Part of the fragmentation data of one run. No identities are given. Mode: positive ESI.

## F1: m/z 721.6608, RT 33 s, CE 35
strong (>30%): 304.830 188.930 632.285 408.189 246.177 457.026 347.916

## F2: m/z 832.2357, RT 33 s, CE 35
strong (>30%): 71.459 340.282 370.125 58.520 163.704 97.260 67.820

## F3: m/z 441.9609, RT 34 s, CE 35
strong (>30%): 149.701 97.523 343.605 73.042 343.567 387.134 222.731 75.787 395.177 95.443

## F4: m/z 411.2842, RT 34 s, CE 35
strong (>30%): 263.851 93.056 208.026 269.708 64.024 59.028

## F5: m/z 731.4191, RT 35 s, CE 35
strong (>30%): 70.066 86.097 84.081 89.060 467.763 150.030 170.007 57.959 65.045 51.051

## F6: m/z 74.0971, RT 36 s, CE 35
strong (>30%): 74.097 74.061
weak (<5%): 73.066

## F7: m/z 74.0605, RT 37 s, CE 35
strong (>30%): 74.061
weak (<5%): 56.050

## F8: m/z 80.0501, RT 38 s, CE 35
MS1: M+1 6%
strong (>30%): 80.050
weak (<5%): 53.040 63.999

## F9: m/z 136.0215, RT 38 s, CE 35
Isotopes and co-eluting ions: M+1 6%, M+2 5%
strong (>30%): 136.022
weak (<5%): 59.050 93.071 91.055 81.071

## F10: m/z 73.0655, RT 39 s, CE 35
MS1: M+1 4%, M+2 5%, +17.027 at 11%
strong (>30%): 73.066
weak (<5%): 53.003 55.055 66.565 70.556 60.825 50.689

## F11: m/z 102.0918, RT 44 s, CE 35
strong (>30%): 74.097
medium (5-30%): 58.066 72.082
weak (<5%): 102.092

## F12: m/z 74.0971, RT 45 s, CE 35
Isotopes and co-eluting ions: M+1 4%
strong (>30%): 74.097 74.061

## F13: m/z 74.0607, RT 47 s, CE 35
strong (>30%): 74.061
weak (<5%): 56.051

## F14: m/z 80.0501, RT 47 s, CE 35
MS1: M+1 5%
strong (>30%): 80.050
weak (<5%): 53.039 63.999 61.011

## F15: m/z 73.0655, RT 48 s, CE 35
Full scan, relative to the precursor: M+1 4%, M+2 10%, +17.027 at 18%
strong (>30%): 73.066
medium (5-30%): 55.055 65.319 54.755 54.219

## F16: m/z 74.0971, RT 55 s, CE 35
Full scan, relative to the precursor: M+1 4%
strong (>30%): 74.097
weak (<5%): 56.050

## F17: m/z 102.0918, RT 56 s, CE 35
strong (>30%): 74.097 58.066
medium (5-30%): 72.082
weak (<5%): 102.092

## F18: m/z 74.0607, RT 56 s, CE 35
strong (>30%): 74.061
weak (<5%): 56.050

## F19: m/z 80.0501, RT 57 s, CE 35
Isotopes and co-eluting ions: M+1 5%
strong (>30%): 80.050
weak (<5%): 53.039 63.999

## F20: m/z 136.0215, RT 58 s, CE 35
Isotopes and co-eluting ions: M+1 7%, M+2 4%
strong (>30%): 136.022
weak (<5%): 59.050 93.070 91.055 95.086

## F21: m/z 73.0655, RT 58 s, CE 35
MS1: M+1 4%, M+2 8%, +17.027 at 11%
strong (>30%): 73.065
medium (5-30%): 53.003
weak (<5%): 70.860 57.127 71.560 64.276 53.253 53.867

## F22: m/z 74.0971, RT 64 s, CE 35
strong (>30%): 74.097
weak (<5%): 56.050

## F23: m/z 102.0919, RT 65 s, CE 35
strong (>30%): 74.097 58.066
medium (5-30%): 72.082

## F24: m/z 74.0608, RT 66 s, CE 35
strong (>30%): 74.061 74.097
weak (<5%): 73.065

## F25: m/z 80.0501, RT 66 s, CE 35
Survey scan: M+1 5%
strong (>30%): 80.050
weak (<5%): 53.040 63.999

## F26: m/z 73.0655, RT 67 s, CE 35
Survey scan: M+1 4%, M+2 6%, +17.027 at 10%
strong (>30%): 73.066
medium (5-30%): 53.003
weak (<5%): 55.019 59.930 63.444 52.269

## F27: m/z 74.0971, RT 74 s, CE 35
strong (>30%): 74.097
weak (<5%): 56.050

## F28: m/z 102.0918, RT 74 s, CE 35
strong (>30%): 74.097 58.066
medium (5-30%): 72.081
weak (<5%): 102.092

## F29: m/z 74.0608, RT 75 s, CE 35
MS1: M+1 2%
strong (>30%): 74.061
weak (<5%): 56.050

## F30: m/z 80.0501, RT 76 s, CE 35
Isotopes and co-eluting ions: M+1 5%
strong (>30%): 80.050
weak (<5%): 63.999 53.039

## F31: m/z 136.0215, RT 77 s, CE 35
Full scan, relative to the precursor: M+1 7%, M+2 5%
strong (>30%): 136.022
weak (<5%): 59.050 81.071 93.070 109.011 95.086

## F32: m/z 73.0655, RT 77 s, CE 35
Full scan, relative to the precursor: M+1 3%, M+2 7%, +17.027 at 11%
strong (>30%): 73.066
medium (5-30%): 55.055 53.003
weak (<5%): 55.019 67.136 54.394

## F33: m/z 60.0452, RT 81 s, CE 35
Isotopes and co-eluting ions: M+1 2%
strong (>30%): 60.045
medium (5-30%): 59.061
weak (<5%): 60.082

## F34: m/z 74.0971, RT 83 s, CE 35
strong (>30%): 74.097
weak (<5%): 56.050

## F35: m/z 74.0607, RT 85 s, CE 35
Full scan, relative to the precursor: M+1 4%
strong (>30%): 74.061
weak (<5%): 56.050

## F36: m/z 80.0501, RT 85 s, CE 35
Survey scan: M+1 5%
strong (>30%): 80.050
weak (<5%): 63.999 53.039

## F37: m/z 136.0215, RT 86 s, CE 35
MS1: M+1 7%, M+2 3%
strong (>30%): 136.022
weak (<5%): 59.050 93.070 81.071

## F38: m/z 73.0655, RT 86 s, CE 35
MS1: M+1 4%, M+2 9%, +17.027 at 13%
strong (>30%): 73.066
medium (5-30%): 53.003
weak (<5%): 63.851 62.175 55.180 67.314 59.962 58.508 59.255 53.375

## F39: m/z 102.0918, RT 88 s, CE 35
strong (>30%): 74.097
medium (5-30%): 58.066 72.081 102.092

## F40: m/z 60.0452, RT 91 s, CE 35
strong (>30%): 60.045
medium (5-30%): 59.061
weak (<5%): 60.082

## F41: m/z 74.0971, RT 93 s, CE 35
strong (>30%): 74.097
weak (<5%): 56.050

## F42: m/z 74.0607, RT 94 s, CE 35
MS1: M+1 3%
strong (>30%): 74.061
weak (<5%): 56.050

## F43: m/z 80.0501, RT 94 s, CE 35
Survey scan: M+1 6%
strong (>30%): 80.050
weak (<5%): 53.039 63.999 61.011

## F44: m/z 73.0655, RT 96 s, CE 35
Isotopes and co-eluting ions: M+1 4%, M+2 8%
strong (>30%): 73.066
medium (5-30%): 53.003 55.055 55.019
weak (<5%): 68.940 71.181 57.198 56.699

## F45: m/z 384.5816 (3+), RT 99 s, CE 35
strong (>30%): 202.107 102.092 123.117
medium (5-30%): 81.070 145.049 143.094 193.138 84.081 284.186 184.133

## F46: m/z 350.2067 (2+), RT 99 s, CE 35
strong (>30%): 202.107 143.094 123.117 216.123 145.049
medium (5-30%): 102.092 250.154 243.147 81.071 84.081

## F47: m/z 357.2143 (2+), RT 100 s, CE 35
strong (>30%): 216.123 143.094 123.117 202.107 250.154 159.065 81.071
medium (5-30%): 84.081 99.044 115.039

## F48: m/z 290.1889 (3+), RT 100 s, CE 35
strong (>30%): 202.107 123.117 102.092 143.094 81.070 145.050 193.139
medium (5-30%): 302.196 243.146 84.081

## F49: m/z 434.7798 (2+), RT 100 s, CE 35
strong (>30%): 202.107 102.092 123.117 434.780
medium (5-30%): 334.727 81.070 84.081 145.050 284.186 184.133

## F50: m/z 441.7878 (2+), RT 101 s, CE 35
strong (>30%): 102.092 202.107 123.117 216.123
medium (5-30%): 84.081 81.070 334.727 441.787 284.186 145.050

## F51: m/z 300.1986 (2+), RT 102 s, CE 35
strong (>30%): 102.092 123.117 193.139 202.107 216.123
medium (5-30%): 81.071 143.094 300.199 302.196 193.640

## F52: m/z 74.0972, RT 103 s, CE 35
strong (>30%): 74.097
weak (<5%): 56.050

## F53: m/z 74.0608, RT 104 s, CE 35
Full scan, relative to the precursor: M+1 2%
strong (>30%): 74.061
weak (<5%): 56.050 72.045

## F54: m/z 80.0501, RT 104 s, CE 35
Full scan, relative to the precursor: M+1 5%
strong (>30%): 80.050
weak (<5%): 53.040 63.999

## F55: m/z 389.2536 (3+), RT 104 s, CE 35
strong (>30%): 202.107 102.092 123.117 216.123 143.094 84.081 81.071 193.139
medium (5-30%): 145.050 184.133

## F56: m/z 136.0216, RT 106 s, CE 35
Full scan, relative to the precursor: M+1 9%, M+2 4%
strong (>30%): 136.022
weak (<5%): 93.071 59.050 81.070 91.054

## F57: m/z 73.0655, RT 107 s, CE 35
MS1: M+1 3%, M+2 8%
strong (>30%): 73.066
medium (5-30%): 53.003 55.055
weak (<5%): 56.050 54.457 67.045 61.711 54.054

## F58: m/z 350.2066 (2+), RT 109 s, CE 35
strong (>30%): 202.107 123.117 143.094 216.123 250.154 243.146 145.049
medium (5-30%): 81.070 102.092 159.065

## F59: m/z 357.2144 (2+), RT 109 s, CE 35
strong (>30%): 216.123 143.094 123.117 250.154 202.107 159.065
medium (5-30%): 81.070 115.039 99.044 250.656

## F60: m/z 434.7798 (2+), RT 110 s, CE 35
strong (>30%): 202.107 102.092 123.117 434.780 334.727
medium (5-30%): 81.070 84.081 284.185 145.050 184.133

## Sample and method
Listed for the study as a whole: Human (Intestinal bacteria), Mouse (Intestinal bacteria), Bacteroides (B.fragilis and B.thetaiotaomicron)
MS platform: Thermo Q-Exactive HF
Preparation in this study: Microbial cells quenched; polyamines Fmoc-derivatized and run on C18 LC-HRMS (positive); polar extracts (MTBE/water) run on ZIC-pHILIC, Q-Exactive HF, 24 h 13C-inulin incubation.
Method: HILIC-HRMS
Material: microbial cells
Time: 24 h
Treatment: 13C-labelled inulin tracer
Sample: sample source: Human feces
Dataset: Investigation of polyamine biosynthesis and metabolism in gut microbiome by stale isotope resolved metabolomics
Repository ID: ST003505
